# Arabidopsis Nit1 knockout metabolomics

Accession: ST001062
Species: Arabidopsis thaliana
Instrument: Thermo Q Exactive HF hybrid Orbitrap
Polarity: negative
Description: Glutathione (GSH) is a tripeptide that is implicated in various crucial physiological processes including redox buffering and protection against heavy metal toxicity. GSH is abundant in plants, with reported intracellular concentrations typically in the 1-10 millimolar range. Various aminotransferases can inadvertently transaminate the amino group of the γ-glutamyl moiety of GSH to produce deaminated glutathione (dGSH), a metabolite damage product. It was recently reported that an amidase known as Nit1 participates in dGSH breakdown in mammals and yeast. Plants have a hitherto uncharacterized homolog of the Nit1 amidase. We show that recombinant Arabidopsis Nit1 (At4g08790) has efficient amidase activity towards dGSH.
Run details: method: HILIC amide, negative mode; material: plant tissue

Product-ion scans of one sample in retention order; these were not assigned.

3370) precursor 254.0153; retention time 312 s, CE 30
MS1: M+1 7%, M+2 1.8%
61.9870 (10000)

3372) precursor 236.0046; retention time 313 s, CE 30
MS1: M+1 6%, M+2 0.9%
61.9870 (10000) | 142.9976 (1011)

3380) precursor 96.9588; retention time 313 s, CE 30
78.9577 (111) | 79.9561 (589) | 96.9589 (10000)

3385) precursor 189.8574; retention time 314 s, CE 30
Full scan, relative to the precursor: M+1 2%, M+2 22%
61.9870 (1583) | 143.8642 (10000) | 161.8749 (4966)
189.8575 (1498)

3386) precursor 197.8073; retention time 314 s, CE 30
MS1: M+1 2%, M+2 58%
160.8413 (2949) | 162.8383 (7622) | 197.8075 (10000)

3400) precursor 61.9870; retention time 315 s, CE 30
61.9870 (10000)

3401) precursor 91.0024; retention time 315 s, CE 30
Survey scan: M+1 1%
59.1980 (10000) | 66.3843 (8140)

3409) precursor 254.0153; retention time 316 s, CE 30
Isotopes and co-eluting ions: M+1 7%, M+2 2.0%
61.9870 (10000)

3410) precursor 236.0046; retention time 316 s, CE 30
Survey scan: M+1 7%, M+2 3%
61.9870 (10000) | 142.9976 (1066)

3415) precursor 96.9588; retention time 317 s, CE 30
79.9561 (537) | 96.9589 (10000)

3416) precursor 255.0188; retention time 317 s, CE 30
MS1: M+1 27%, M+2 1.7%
61.9870 (10000) | 62.9840 (463)

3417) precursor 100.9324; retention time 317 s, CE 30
59.0126 (311) | 73.0282 (565) | 97.0116 (311)
100.9323 (10000)

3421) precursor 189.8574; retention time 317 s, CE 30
61.9870 (1565) | 143.8641 (10000) | 161.8749 (5010)
189.8576 (1261)

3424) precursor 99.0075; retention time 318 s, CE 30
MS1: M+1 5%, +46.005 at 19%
53.0020 (267) | 71.0125 (10000) | 99.0076 (1222)

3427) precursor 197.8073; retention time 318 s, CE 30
160.8413 (3159) | 162.8383 (8145) | 197.8075 (10000)

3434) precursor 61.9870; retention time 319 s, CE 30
61.9870 (10000)

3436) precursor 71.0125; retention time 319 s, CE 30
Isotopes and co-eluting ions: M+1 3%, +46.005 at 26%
50.5407 (112) | 53.0019 (1066) | 64.0940 (124)
64.5395 (132) | 68.9967 (423) | 71.0125 (10000)

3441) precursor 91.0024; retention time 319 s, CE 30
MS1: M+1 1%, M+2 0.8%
50.1341 (7383) | 50.3782 (7842) | 53.9589 (9209)
56.9981 (9375) | 88.3356 (10000)

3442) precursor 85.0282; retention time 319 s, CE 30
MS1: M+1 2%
55.0176 (10000) | 57.0334 (6875) | 85.0281 (8584)

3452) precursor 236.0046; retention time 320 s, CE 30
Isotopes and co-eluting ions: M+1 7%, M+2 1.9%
61.9870 (10000) | 142.9977 (1110)

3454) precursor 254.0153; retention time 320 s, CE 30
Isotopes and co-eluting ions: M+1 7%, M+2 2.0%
61.9870 (10000)

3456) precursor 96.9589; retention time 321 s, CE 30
78.9577 (231) | 79.9561 (598) | 96.9589 (10000)

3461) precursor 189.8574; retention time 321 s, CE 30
61.9871 (1504) | 143.8642 (10000) | 161.8749 (4995)
189.8575 (1511)

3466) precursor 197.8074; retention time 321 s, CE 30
61.9871 (352) | 154.1313 (199) | 160.8412 (3892)
162.8383 (9683) | 197.8075 (10000)

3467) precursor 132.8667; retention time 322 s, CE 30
58.8944 (93) | 71.0126 (179) | 80.0455 (85)
82.9048 (103) | 98.9005 (106) | 115.0024 (193)
132.8668 (10000)

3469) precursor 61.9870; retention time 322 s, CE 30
61.9870 (10000)

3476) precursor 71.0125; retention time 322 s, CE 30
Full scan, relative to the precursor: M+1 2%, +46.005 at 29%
53.0020 (954) | 68.9967 (203) | 71.0125 (10000)

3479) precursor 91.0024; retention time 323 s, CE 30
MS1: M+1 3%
57.0353 (10000) | 57.0625 (8931)

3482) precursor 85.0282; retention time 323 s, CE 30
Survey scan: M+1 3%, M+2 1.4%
55.0177 (10000) | 55.4090 (5771) | 57.0333 (6479)
71.5596 (6265) | 75.3033 (5205)

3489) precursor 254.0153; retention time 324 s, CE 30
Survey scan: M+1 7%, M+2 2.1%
61.9870 (10000)

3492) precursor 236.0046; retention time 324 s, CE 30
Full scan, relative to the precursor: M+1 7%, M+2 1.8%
61.9870 (10000) | 142.9977 (1029)

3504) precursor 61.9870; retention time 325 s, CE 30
61.9870 (10000)

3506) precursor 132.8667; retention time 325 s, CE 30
71.0126 (6221) | 72.9918 (1226) | 89.0231 (776)
115.0025 (10000) | 132.8668 (6772)

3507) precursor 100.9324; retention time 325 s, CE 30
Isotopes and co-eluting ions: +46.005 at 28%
57.9442 (494) | 71.0128 (574) | 73.0282 (2118)
100.9324 (10000)

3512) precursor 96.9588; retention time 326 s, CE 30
78.9578 (172) | 79.9561 (552) | 96.9589 (10000)

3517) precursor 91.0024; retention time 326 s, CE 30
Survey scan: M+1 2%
81.2600 (10000) | 86.5494 (9912)

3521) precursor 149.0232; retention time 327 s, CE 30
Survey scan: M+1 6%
85.1155 (242) | 93.0334 (1555) | 121.0284 (10000)
149.0234 (1528)

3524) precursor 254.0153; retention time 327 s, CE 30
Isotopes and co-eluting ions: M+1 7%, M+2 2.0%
61.9870 (10000)

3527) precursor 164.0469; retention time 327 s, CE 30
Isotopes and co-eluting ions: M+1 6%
121.0284 (2288) | 149.0234 (10000) | 164.0469 (552)

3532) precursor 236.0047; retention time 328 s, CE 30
61.9870 (10000) | 142.9973 (995)

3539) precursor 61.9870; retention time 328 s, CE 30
61.9870 (10000)

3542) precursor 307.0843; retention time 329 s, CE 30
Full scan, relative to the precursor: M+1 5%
61.0089 (213) | 87.0438 (72) | 89.0231 (54)
101.0231 (142) | 115.0196 (321) | 149.0445 (266)
157.0303 (922) | 175.0411 (2642) | 247.0629 (138)
307.0846 (10000)

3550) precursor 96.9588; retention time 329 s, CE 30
78.9578 (133) | 79.9560 (595) | 96.9589 (10000)

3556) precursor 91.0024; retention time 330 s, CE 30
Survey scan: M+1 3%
69.5474 (10000)

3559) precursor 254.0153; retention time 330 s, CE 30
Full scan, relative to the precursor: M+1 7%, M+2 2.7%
61.9870 (10000)

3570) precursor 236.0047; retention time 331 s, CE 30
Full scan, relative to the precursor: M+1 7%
61.9870 (10000) | 142.9977 (898)

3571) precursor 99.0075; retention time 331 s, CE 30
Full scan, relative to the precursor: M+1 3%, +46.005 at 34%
71.0126 (10000) | 99.0077 (981)

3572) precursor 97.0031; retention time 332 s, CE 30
78.9579 (1393) | 79.9561 (4847) | 97.0031 (10000)

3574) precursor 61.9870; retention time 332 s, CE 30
61.9870 (10000)

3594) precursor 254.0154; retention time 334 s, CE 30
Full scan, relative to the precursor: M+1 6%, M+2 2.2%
61.9870 (10000)

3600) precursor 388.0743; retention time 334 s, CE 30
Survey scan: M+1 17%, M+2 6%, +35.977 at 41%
59.0127 (1199) | 74.9898 (4036) | 79.9561 (540)
95.9510 (3921) | 96.9589 (10000) | 152.1509 (216)
185.1416 (240) | 225.0759 (897) | 226.0799 (1309)
388.0748 (9688)

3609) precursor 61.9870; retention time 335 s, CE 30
61.9870 (10000)

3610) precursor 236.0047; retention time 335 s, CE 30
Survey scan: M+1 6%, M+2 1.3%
61.9870 (10000) | 142.9976 (1125)

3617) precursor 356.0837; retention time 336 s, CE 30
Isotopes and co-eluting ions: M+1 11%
61.9870 (10000)

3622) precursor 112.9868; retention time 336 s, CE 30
68.9945 (9502) | 72.9919 (7080) | 85.0285 (10000)

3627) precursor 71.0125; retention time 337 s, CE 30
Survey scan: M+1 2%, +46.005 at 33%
53.0019 (1295) | 53.1403 (165) | 71.0126 (10000)

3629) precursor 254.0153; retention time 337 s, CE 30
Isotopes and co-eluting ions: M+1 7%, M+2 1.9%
61.9870 (10000)

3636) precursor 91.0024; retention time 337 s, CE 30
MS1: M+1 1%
54.4302 (8646) | 57.0223 (8286) | 59.7048 (9349)
69.5625 (10000)

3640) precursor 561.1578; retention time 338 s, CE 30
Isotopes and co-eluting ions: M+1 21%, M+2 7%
61.9870 (10000)

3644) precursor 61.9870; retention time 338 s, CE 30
61.9870 (10000)

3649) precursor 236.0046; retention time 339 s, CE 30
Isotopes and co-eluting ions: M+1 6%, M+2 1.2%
61.9870 (10000) | 142.9976 (1059)

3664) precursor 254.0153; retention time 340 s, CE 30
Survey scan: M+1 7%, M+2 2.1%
61.9870 (10000)

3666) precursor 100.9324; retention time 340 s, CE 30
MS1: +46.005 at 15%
73.0283 (926) | 100.9324 (10000)

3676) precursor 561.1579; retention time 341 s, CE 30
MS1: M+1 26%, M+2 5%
61.9870 (10000)

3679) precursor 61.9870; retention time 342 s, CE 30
61.9870 (10000)

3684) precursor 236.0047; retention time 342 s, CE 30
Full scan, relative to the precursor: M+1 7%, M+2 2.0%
61.9870 (10000) | 142.9976 (1082)

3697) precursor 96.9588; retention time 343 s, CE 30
78.9578 (54) | 79.9561 (550) | 96.9589 (10000)

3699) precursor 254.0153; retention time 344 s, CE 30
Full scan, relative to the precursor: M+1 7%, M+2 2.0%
61.9870 (10000) | 213.0043 (209)

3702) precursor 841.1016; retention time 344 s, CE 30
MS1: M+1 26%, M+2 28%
74.9897 (845) | 79.9561 (345) | 95.9511 (1044)
96.9589 (3977) | 178.0359 (1831) | 241.0024 (656)
259.0130 (722) | 420.0466 (10000)

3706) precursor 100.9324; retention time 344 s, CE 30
56.9133 (306) | 59.0126 (460) | 73.0281 (487)
100.9324 (10000)

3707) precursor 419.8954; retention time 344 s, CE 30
74.9897 (3418) | 79.9561 (1151) | 85.0283 (227)
95.9511 (3665) | 96.9589 (10000) | 178.0360 (581)
241.0025 (247) | 259.0130 (520) | 274.9904 (250)

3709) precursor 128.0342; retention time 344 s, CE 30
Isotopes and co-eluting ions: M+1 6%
82.0286 (154) | 128.0343 (10000)

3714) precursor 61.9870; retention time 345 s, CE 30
61.9870 (10000)

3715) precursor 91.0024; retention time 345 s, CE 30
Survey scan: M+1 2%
62.4889 (9551) | 83.1747 (10000)

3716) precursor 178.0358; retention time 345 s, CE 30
130.0321 (788) | 134.0606 (213) | 178.0360 (10000)

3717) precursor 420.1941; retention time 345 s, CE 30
74.9897 (3259) | 79.9561 (1122) | 85.0283 (230)
95.9511 (3767) | 96.9589 (10000) | 178.0360 (663)
195.0325 (206) | 241.0025 (292) | 259.0130 (557)
274.9904 (239)

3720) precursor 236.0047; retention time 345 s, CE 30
61.9870 (10000) | 142.9977 (974)

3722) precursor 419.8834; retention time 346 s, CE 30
74.9897 (3523) | 79.9561 (1117) | 85.0282 (215)
95.9511 (3784) | 96.9589 (10000) | 178.0358 (615)
241.0021 (246) | 259.0129 (532) | 274.9908 (233)

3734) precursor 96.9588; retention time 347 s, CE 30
78.9577 (145) | 79.9561 (526) | 96.9589 (10000)

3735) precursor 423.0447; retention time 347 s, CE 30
74.9898 (3262) | 75.9930 (528) | 76.9855 (1349)
79.9562 (954) | 95.9511 (3564) | 96.9589 (10000)
97.9471 (1812) | 98.9549 (4380) | 98.9630 (845)
423.0464 (7886)

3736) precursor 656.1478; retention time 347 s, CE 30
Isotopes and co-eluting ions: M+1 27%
61.9871 (722) | 65.9053 (269) | 299.0201 (3142)
300.0279 (448) | 301.0357 (4214) | 446.0859 (3911)
447.0935 (3459) | 593.1516 (10000)

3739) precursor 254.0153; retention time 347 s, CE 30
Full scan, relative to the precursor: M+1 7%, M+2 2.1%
61.9870 (10000)

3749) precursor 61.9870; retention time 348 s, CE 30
61.9870 (10000)

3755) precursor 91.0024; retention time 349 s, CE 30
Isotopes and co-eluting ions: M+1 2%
56.5502 (10000) | 64.3247 (9672)

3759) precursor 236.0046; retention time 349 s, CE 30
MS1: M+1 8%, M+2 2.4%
61.9870 (10000) | 142.9976 (993)

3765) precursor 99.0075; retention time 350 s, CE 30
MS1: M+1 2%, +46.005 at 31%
71.0125 (10000) | 78.9643 (345) | 99.0076 (1226)

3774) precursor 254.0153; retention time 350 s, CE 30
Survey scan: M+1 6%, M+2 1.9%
61.9870 (10000) | 212.7027 (337)

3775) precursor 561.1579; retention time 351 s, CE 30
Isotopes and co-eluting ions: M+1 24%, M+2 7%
61.9870 (10000)

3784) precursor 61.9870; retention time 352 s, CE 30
61.9870 (10000)

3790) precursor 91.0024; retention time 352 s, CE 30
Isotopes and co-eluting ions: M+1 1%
91.0290 (10000) | 91.1543 (8579)

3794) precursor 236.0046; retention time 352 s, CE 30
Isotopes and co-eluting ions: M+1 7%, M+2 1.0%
61.9870 (10000) | 142.9976 (1050)

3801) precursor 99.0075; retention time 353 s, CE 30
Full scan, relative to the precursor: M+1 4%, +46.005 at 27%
53.0022 (277) | 71.0126 (10000) | 99.0077 (1013)

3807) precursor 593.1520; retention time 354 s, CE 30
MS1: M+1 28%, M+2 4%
283.0250 (8076) | 284.0330 (841) | 285.0406 (10000)
299.0199 (509) | 301.0353 (670) | 430.0909 (6421)
431.0987 (4893) | 446.0859 (522) | 447.0937 (4851)
593.1522 (7280)

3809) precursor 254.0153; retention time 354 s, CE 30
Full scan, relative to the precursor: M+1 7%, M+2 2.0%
61.9870 (10000) | 213.2733 (208)

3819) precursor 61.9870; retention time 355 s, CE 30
61.9870 (10000)

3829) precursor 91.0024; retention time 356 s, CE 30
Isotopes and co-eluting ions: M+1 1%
62.4744 (10000)

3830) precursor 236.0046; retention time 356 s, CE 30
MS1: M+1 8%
61.9870 (10000) | 142.9975 (933)

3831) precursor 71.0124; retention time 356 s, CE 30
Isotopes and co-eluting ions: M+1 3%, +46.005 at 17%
53.0018 (498) | 71.0125 (10000)

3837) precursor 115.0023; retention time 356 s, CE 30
58.7892 (519) | 71.0126 (10000) | 87.7158 (460)
96.3335 (511) | 101.6222 (446)

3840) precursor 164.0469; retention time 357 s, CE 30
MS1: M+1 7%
121.0284 (2233) | 149.0234 (10000) | 164.0470 (670)
